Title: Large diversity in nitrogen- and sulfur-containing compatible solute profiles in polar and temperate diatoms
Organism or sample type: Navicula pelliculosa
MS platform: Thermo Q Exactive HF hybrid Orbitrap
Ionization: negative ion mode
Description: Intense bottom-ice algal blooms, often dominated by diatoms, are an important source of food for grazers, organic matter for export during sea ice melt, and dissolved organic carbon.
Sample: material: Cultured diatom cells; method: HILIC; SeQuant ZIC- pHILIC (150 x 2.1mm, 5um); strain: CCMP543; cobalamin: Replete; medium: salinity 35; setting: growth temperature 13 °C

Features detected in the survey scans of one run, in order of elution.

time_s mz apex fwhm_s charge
1014 72.008 1.8e5 10 -
1014 116.024 1.5e5 16 -
1014 161.046 1.3e5 7 -
1014 152.046 1.3e5 7 -
1014 133.059 1.0e5 14 -
1014 100.003 1.0e5 8 -
1016 259.023 9.6e4 10 -
1017 146.071 2.0e5 13 -
1017 60.974 1.5e5 17 -
1017 210.078 1.3e5 8 -
1017 139.050 1.1e5 10 -
1018 216.089 1.6e5 11 -
1019 60.967 4.5e5 5 -
1019 60.979 3.2e5 47 -
1020 96.969 1.3e5 13 -
1021 137.035 2.0e5 12 -
1021 95.979 1.2e5 7 -
1023 177.078 2.3e5 14 -
1023 202.073 2.0e5 71 -
1023 160.051 1.6e5 11 -
1023 141.001 1.2e5 6 -
1023 272.925 1.2e5 10 -
1023 174.067 1.2e5 11 -
1023 119.060 1.2e5 21 -
1024 61.016 5.4e5 6 -
1024 61.017 4.3e5 8 -
1024 61.027 2.8e5 11 -
1028 61.010 1.8e5 15 -
1028 176.932 1.6e5 35 -
1028 198.956 1.3e5 8 -
1031 272.925 1.5e5 17 -
1031 101.060 1.0e5 20 -
1032 82.029 6.5e5 9 -
1032 108.019 3.3e5 10 -
1032 93.008 3.0e5 7 -
1032 138.066 3.0e5 7 -
1032 61.027 2.8e5 8 -
1032 146.072 2.0e5 15 -
1032 84.008 1.6e5 11 -
1032 161.046 1.5e5 7 -
